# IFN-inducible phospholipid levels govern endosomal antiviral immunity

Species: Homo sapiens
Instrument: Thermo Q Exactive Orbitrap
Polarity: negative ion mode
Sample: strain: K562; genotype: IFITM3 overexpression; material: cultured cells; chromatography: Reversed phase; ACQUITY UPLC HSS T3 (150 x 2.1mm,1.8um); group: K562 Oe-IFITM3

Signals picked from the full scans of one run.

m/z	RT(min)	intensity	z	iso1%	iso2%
421.241	6.66	1.7e4	-	-	-
701.392	6.66	1.4e4	1	52	-
240.872	6.66	1.1e4	-	-	-
679.410	6.66	1.1e4	-	-	-
571.351	6.66	8.2e3	-	-	-
503.132	6.66	7.9e3	-	-	-
244.898	6.66	6.6e3	-	-	-
192.856	6.66	6.3e3	-	-	-
602.349	6.66	5.6e3	-	-	-
296.261	6.66	5.6e3	-	-	-
483.175	6.66	5.6e3	-	-	-
482.138	6.66	5.4e3	-	-	-
245.896	6.66	5.1e3	-	-	-
475.201	6.66	5.1e3	-	-	-
673.360	6.66	5.0e3	-	-	-
268.237	6.66	5.0e3	-	-	-
153.092	6.66	3.9e3	-	-	-
183.012	6.68	2.6e4	-	-	-
489.193	6.68	1.7e4	-	-	-
503.208	6.68	1.3e4	-	-	-
399.157	6.68	1.0e4	-	-	-
437.179	6.68	8.7e3	-	-	-
423.163	6.68	8.5e3	-	-	-
196.902	6.68	7.6e3	-	-	-
737.463	6.68	7.1e3	-	-	-
255.248	6.68	6.9e3	-	-	-
215.129	6.68	6.8e3	-	-	-
515.165	6.68	6.5e3	-	-	-
461.198	6.68	6.4e3	-	-	-
465.129	6.68	6.1e3	-	-	-
317.892	6.68	5.9e3	-	-	-
553.179	6.68	5.9e3	-	-	-
479.163	6.68	5.8e3	-	-	-
579.195	6.68	5.7e3	-	-	-
597.168	6.68	5.4e3	-	-	-
270.089	6.68	5.2e3	-	-	-
521.167	6.68	5.2e3	-	-	-
445.216	6.68	5.1e3	-	-	-
588.333	6.68	4.9e3	-	-	-
571.196	6.68	4.8e3	-	-	-
228.169	6.68	4.6e3	-	-	-
239.060	6.68	3.8e3	-	-	-
397.161	6.68	2.4e4	-	-	-
479.120	6.68	1.1e4	1	35	-
516.162	6.68	7.6e3	-	-	-
503.245	6.68	7.3e3	-	-	-
440.153	6.68	7.3e3	-	-	-
1027.645	6.68	5.6e3	-	-	-
464.172	6.68	4.9e3	-	-	-
165.019	6.68	4.6e3	-	-	-
256.201	6.68	4.4e3	-	-	-
234.982	6.68	4.1e3	-	-	-
206.851	6.68	3.9e3	-	-	-
197.852	6.68	3.9e3	-	-	-
163.040	6.68	3.8e3	-	-	-
194.082	6.68	3.7e3	-	-	-
298.248	6.70	1.3e4	-	-	-
342.210	6.70	9.4e3	-	-	-
506.183	6.70	7.9e3	-	-	-
502.147	6.70	5.9e3	-	-	-
1013.629	6.70	5.9e3	-	-	-
170.082	6.70	4.6e3	-	-	-
209.130	6.70	4.5e3	-	-	-
165.103	6.70	4.4e3	-	-	-
565.179	6.70	4.2e3	-	-	-
227.042	6.70	3.7e3	-	-	-
201.150	6.71	9.6e3	-	-	-
423.184	6.71	7.4e3	-	-	-
266.152	6.71	4.4e3	-	-	-
221.082	6.71	4.3e3	-	-	-
165.837	6.71	4.2e3	-	-	-
612.334	6.72	6.7e3	-	-	-
626.350	6.72	5.2e3	-	-	-
204.114	6.72	4.7e3	-	-	-
210.849	6.72	4.4e3	-	-	-
265.182	6.72	4.0e3	-	-	-
379.271	6.72	4.0e3	-	-	-
310.240	6.72	3.8e3	-	-	-
578.349	6.73	8.6e3	-	-	-
303.962	6.73	4.6e3	-	-	-
220.996	6.73	4.2e3	-	-	-
215.005	6.73	3.8e3	-	-	-
969.604	6.74	7.2e3	1	67	-
983.620	6.74	7.0e3	1	77	-
585.367	6.74	5.1e3	-	-	-
308.906	6.74	3.7e3	-	-	-
564.333	6.75	8.1e3	-	-	-
538.318	6.75	5.4e3	-	-	-
171.027	6.75	4.3e3	-	-	-
325.166	6.75	4.0e3	-	-	-
304.912	6.76	5.6e3	-	-	-
552.332	6.76	4.4e3	-	-	-
403.130	6.76	4.3e3	-	-	-
229.110	6.76	4.1e3	-	-	-
240.206	6.76	4.1e3	-	-	-
179.860	6.76	4.1e3	-	-	-
939.594	6.77	9.4e3	1	49	-
416.024	6.77	4.7e3	-	-	-
198.114	6.77	4.3e3	-	-	-
393.209	6.77	3.8e3	-	-	-
225.125	6.78	4.7e3	-	-	-
299.007	6.78	4.5e3	-	-	-
207.114	6.78	4.4e3	-	-	-
248.141	6.78	3.7e3	-	-	-
621.323	6.79	2.1e4	-	-	-
669.379	6.79	9.6e3	-	-	-
623.320	6.79	9.2e3	-	-	-
255.089	6.79	5.2e3	-	-	-
242.874	6.79	5.1e3	-	-	-
370.952	6.79	4.2e3	-	-	-
203.094	6.79	4.0e3	-	-	-
925.578	6.80	9.4e3	1	76	-
285.245	6.80	7.3e3	-	-	-
155.082	6.80	5.1e3	-	-	-
217.110	6.80	4.8e3	-	-	-
195.114	6.80	4.5e3	-	-	-
182.861	6.80	4.4e3	-	-	-
239.872	6.80	3.9e3	-	-	-
150.067	6.81	2.3e4	-	-	-
881.552	6.81	1.3e4	-	-	-
367.233	6.81	9.6e3	-	-	-
409.236	6.81	6.9e3	-	-	-
192.114	6.81	6.0e3	-	-	-
325.313	6.81	5.5e3	-	-	-
269.152	6.81	4.9e3	-	-	-
191.984	6.81	4.6e3	-	-	-
222.125	6.81	4.5e3	-	-	-
384.968	6.81	4.3e3	-	-	-
284.196	6.81	4.2e3	-	-	-
635.211	6.81	3.8e3	-	-	-
306.908	6.82	6.2e3	-	-	-
232.966	6.82	4.8e3	-	-	-
311.188	6.82	4.2e3	-	-	-
300.264	6.82	4.1e3	-	-	-
297.145	6.82	3.9e3	-	-	-
1281.004	6.82	3.9e3	-	-	-
895.568	6.83	1.3e4	1	55	-
369.129	6.83	7.5e3	-	-	-
411.167	6.83	5.5e3	-	-	-
297.208	6.83	5.4e3	-	-	-
500.281	6.84	1.8e4	1	36	-
1379.997	6.84	1.4e4	-	-	-
882.555	6.84	6.8e3	-	-	-
355.287	6.84	4.7e3	-	-	-
158.978	6.84	3.9e3	-	-	-
321.245	6.84	3.9e3	-	-	-
150.067	6.85	1.3e4	-	-	-
181.087	6.85	4.3e3	-	-	-
1165.992	6.87	4.9e3	-	-	-
837.525	6.88	1.6e4	1	47	-
588.334	6.88	1.1e4	1	33	-
602.349	6.88	1.1e4	-	-	-
583.330	6.88	8.9e3	-	-	-
851.541	6.89	1.5e4	1	50	-
299.160	6.89	5.5e3	-	-	-
291.198	6.89	4.0e3	-	-	-
429.288	6.90	2.5e4	1	25	-
1380.995	6.90	4.2e3	-	-	-
150.056	6.91	4.5e3	-	-	-
288.949	6.91	4.4e3	-	-	-
244.898	6.91	3.8e3	-	-	-
403.129	6.93	4.4e3	-	-	-
793.499	6.94	1.6e4	1	58	-
585.367	6.94	9.6e3	1	28	-
255.248	6.94	6.8e3	-	-	-
271.086	6.94	4.3e3	-	-	-
251.115	6.94	3.9e3	-	-	-
150.067	6.95	1.9e4	-	-	-
807.515	6.95	1.6e4	1	53	-
248.583	6.95	1.1e4	-	-	-
437.109	6.95	5.5e3	-	-	-
475.201	6.95	4.3e3	-	-	-
526.317	6.96	5.6e3	-	-	-
211.930	6.96	4.2e3	-	-	-
578.349	6.97	2.8e4	1	24	-
564.333	6.97	2.3e4	-	-	-
571.351	6.97	1.6e4	-	-	-
540.333	6.97	7.9e3	-	-	-
449.329	6.97	5.7e3	-	-	-
295.139	6.97	4.7e3	-	-	-
192.959	6.97	4.6e3	-	-	-
1281.003	6.97	4.0e3	-	-	-
763.489	6.98	2.0e4	1	40	-
313.240	6.98	1.7e4	-	-	-
223.171	6.98	4.2e3	-	-	-
391.227	6.99	2.5e4	1	20	-
162.067	6.99	4.1e3	-	-	-
153.055	6.99	3.8e3	-	-	-
469.286	7.00	2.6e4	1	24	-
749.473	7.00	1.5e4	1	55	-
352.980	7.00	5.1e3	-	-	-
217.076	7.00	5.0e3	-	-	-
295.265	7.00	4.7e3	-	-	-
266.152	7.01	5.1e3	-	-	-
160.072	7.01	3.7e3	-	-	-
211.064	7.02	4.3e3	-	-	-
500.281	7.03	2.6e4	1	29	-
513.312	7.03	1.7e4	1	26	-
719.463	7.04	1.6e4	1	50	-
159.066	7.04	5.6e3	-	-	-
